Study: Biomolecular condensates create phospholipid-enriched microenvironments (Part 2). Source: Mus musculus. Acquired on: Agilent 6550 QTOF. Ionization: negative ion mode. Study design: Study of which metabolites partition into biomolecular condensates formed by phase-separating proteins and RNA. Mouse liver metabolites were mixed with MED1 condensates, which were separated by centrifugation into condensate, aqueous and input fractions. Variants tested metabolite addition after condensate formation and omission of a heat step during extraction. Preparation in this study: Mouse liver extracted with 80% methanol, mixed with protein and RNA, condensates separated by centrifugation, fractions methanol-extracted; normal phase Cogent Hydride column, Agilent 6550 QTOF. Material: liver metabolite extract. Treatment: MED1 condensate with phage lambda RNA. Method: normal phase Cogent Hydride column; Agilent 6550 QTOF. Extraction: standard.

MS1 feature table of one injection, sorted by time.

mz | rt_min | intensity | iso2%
417.009 | 0.78 | 2.4e4 | -
473.013 | 0.78 | 2.4e4 | -
36.965 | 0.78 | 2.3e4 | -
517.015 | 0.78 | 2.2e4 | -
487.017 | 0.78 | 2.1e4 | -
399.010 | 0.78 | 2.0e4 | -
237.000 | 0.78 | 1.9e4 | -
157.088 | 0.78 | 1.9e4 | -
555.015 | 0.78 | 1.9e4 | -
62.988 | 0.78 | 1.9e4 | -
269.212 | 0.78 | 1.9e4 | -
383.008 | 0.78 | 1.9e4 | -
296.889 | 0.78 | 1.8e4 | -
463.013 | 0.78 | 1.8e4 | -
565.018 | 0.78 | 1.8e4 | -
429.010 | 0.78 | 1.8e4 | -
477.008 | 0.78 | 1.8e4 | -
599.017 | 0.78 | 1.8e4 | -
499.013 | 0.78 | 1.8e4 | -
387.008 | 0.78 | 1.8e4 | -
434.013 | 0.78 | 1.8e4 | -
581.012 | 0.78 | 1.8e4 | -
587.017 | 0.78 | 1.8e4 | -
493.015 | 0.78 | 1.8e4 | -
457.012 | 0.78 | 1.8e4 | -
509.008 | 0.78 | 1.8e4 | -
605.623 | 0.78 | 1.7e4 | -
447.014 | 0.78 | 1.7e4 | -
495.015 | 0.78 | 1.7e4 | -
461.015 | 0.78 | 1.7e4 | -
465.013 | 0.78 | 1.7e4 | -
414.876 | 0.78 | 1.7e4 | -
529.015 | 0.78 | 1.7e4 | -
507.015 | 0.78 | 1.7e4 | -
547.016 | 0.78 | 1.6e4 | -
471.010 | 0.78 | 1.6e4 | -
605.018 | 0.78 | 1.6e4 | -
466.017 | 0.78 | 1.6e4 | -
501.016 | 0.78 | 1.6e4 | -
607.022 | 0.78 | 1.6e4 | -
407.012 | 0.78 | 1.6e4 | -
390.016 | 0.78 | 1.6e4 | -
674.035 | 0.78 | 1.6e4 | -
557.018 | 0.78 | 1.6e4 | -
573.014 | 0.78 | 1.6e4 | -
504.015 | 0.78 | 1.6e4 | -
577.019 | 0.78 | 1.5e4 | -
593.020 | 0.78 | 1.5e4 | -
601.019 | 0.78 | 1.5e4 | -
609.021 | 0.78 | 1.5e4 | -
619.021 | 0.78 | 1.5e4 | -
351.048 | 0.80 | 3.6e4 | -
490.802 | 0.80 | 3.0e4 | -
505.012 | 0.80 | 2.4e4 | -
535.545 | 0.80 | 2.3e4 | -
126.905 | 0.80 | 2.3e4 | -
485.009 | 0.80 | 2.2e4 | -
216.854 | 0.80 | 2.1e4 | -
401.008 | 0.80 | 2.1e4 | -
381.007 | 0.80 | 1.9e4 | -
489.014 | 0.80 | 1.9e4 | -
537.016 | 0.80 | 1.9e4 | -
413.010 | 0.80 | 1.8e4 | -
481.013 | 0.80 | 1.8e4 | -
453.008 | 0.80 | 1.8e4 | -
483.014 | 0.80 | 1.8e4 | -
260.920 | 0.80 | 1.6e4 | -
521.014 | 0.80 | 1.6e4 | -
525.015 | 0.80 | 1.6e4 | -
363.016 | 0.85 | 4.2e4 | -
377.069 | 0.85 | 2.6e4 | -
588.259 | 0.86 | 4.5e4 | -
602.274 | 0.86 | 3.1e4 | -
574.243 | 0.88 | 4.6e4 | -
317.176 | 0.88 | 4.4e4 | -
397.078 | 0.88 | 3.5e4 | -
216.968 | 0.88 | 2.4e4 | -
157.901 | 0.90 | 4.0e4 | -
591.339 | 0.90 | 3.4e4 | -
531.301 | 0.90 | 3.1e4 | -
605.354 | 0.90 | 2.5e4 | -
690.016 | 0.90 | 2.1e4 | -
665.391 | 0.91 | 3.5e4 | -
577.323 | 0.91 | 2.9e4 | -
609.328 | 0.95 | 2.6e4 | -
426.133 | 0.95 | 2.0e4 | -
412.117 | 0.96 | 2.5e4 | -
152.988 | 0.96 | 1.6e4 | -
212.981 | 0.98 | 3.7e4 | -
427.179 | 0.98 | 3.2e4 | -
124.987 | 0.98 | 3.1e4 | -
983.000 | 0.98 | 2.4e4 | -
567.010 | 0.98 | 1.9e4 | -
197.049 | 0.98 | 1.8e4 | -
162.939 | 0.98 | 1.7e4 | -
1036.006 | 0.98 | 1.7e4 | -
827.030 | 0.98 | 1.3e4 | -
841.033 | 0.98 | 1.2e4 | -
294.987 | 1.00 | 3.7e4 | -
159.920 | 1.00 | 3.4e4 | -
146.988 | 1.00 | 2.5e4 | -
163.914 | 1.00 | 2.4e4 | -
523.008 | 1.00 | 2.3e4 | -
549.012 | 1.00 | 2.2e4 | -
485.001 | 1.00 | 2.1e4 | -
581.016 | 1.00 | 2.1e4 | 64
613.019 | 1.00 | 2.0e4 | -
599.015 | 1.00 | 1.9e4 | -
304.997 | 1.00 | 1.9e4 | -
541.007 | 1.00 | 1.9e4 | -
627.020 | 1.00 | 1.8e4 | 89
637.019 | 1.00 | 1.7e4 | -
437.000 | 1.00 | 1.7e4 | -
695.023 | 1.00 | 1.7e4 | -
699.020 | 1.00 | 1.6e4 | 96
292.989 | 1.00 | 1.6e4 | -
751.025 | 1.00 | 1.6e4 | -
663.021 | 1.00 | 1.6e4 | -
685.020 | 1.00 | 1.6e4 | -
681.020 | 1.00 | 1.6e4 | -
519.013 | 1.00 | 1.6e4 | -
669.025 | 1.00 | 1.6e4 | -
769.026 | 1.00 | 1.6e4 | 86
641.017 | 1.00 | 1.6e4 | -
763.026 | 1.00 | 1.6e4 | 87
591.011 | 1.00 | 1.6e4 | -
649.017 | 1.00 | 1.5e4 | -
557.017 | 1.00 | 1.5e4 | -
759.027 | 1.00 | 1.4e4 | -
676.029 | 1.00 | 1.4e4 | -
703.023 | 1.00 | 1.4e4 | -
747.026 | 1.00 | 1.4e4 | -
717.023 | 1.00 | 1.4e4 | -
755.025 | 1.00 | 1.4e4 | -
777.028 | 1.00 | 1.4e4 | -
729.024 | 1.00 | 1.4e4 | -
813.028 | 1.00 | 1.4e4 | -
653.021 | 1.00 | 1.4e4 | -
797.028 | 1.00 | 1.4e4 | -
735.024 | 1.00 | 1.3e4 | -
146.966 | 1.00 | 1.3e4 | -
310.001 | 1.00 | 1.3e4 | -
801.028 | 1.00 | 1.3e4 | -
791.030 | 1.00 | 1.3e4 | -
803.031 | 1.00 | 1.3e4 | -
196.986 | 1.00 | 1.3e4 | -
208.986 | 1.00 | 1.3e4 | -
825.028 | 1.00 | 1.3e4 | -
805.029 | 1.00 | 1.3e4 | -
347.999 | 1.00 | 1.2e4 | -
785.030 | 1.00 | 1.2e4 | -
384.013 | 1.00 | 1.2e4 | -
831.031 | 1.00 | 1.2e4 | -
835.034 | 1.00 | 1.2e4 | -
845.029 | 1.00 | 1.2e4 | -
788.032 | 1.00 | 1.1e4 | -
408.996 | 1.01 | 3.2e4 | -
259.001 | 1.01 | 3.1e4 | -
358.998 | 1.01 | 3.0e4 | -
185.027 | 1.01 | 3.0e4 | -
230.989 | 1.01 | 2.9e4 | -
417.007 | 1.01 | 2.8e4 | -
352.995 | 1.01 | 2.7e4 | -
467.005 | 1.01 | 2.7e4 | -
499.009 | 1.01 | 2.6e4 | 55
441.003 | 1.01 | 2.6e4 | -
385.002 | 1.01 | 2.5e4 | -
458.999 | 1.01 | 2.4e4 | -
491.003 | 1.01 | 2.3e4 | -
473.008 | 1.01 | 2.3e4 | -
449.011 | 1.01 | 2.2e4 | -
481.013 | 1.01 | 2.2e4 | -
423.008 | 1.01 | 2.1e4 | -
92.996 | 1.01 | 2.1e4 | -
531.014 | 1.01 | 2.1e4 | -
180.034 | 1.01 | 2.0e4 | -
563.017 | 1.01 | 2.0e4 | -
487.011 | 1.01 | 2.0e4 | -
479.010 | 1.01 | 2.0e4 | -
555.014 | 1.01 | 2.0e4 | -
505.011 | 1.01 | 2.0e4 | -
513.015 | 1.01 | 1.9e4 | -
587.016 | 1.01 | 1.9e4 | -
631.018 | 1.01 | 1.9e4 | 79
455.009 | 1.01 | 1.9e4 | -
617.015 | 1.01 | 1.8e4 | -
537.014 | 1.01 | 1.8e4 | -
337.006 | 1.01 | 1.8e4 | -
645.020 | 1.01 | 1.8e4 | -
493.013 | 1.01 | 1.8e4 | -
204.993 | 1.01 | 1.8e4 | -
595.018 | 1.01 | 1.8e4 | -
573.011 | 1.01 | 1.8e4 | -
713.023 | 1.01 | 1.7e4 | -
535.004 | 1.01 | 1.7e4 | -
397.007 | 1.01 | 1.7e4 | -
569.015 | 1.01 | 1.7e4 | -
297.003 | 1.01 | 1.7e4 | -
655.018 | 1.01 | 1.7e4 | -
619.018 | 1.01 | 1.7e4 | -
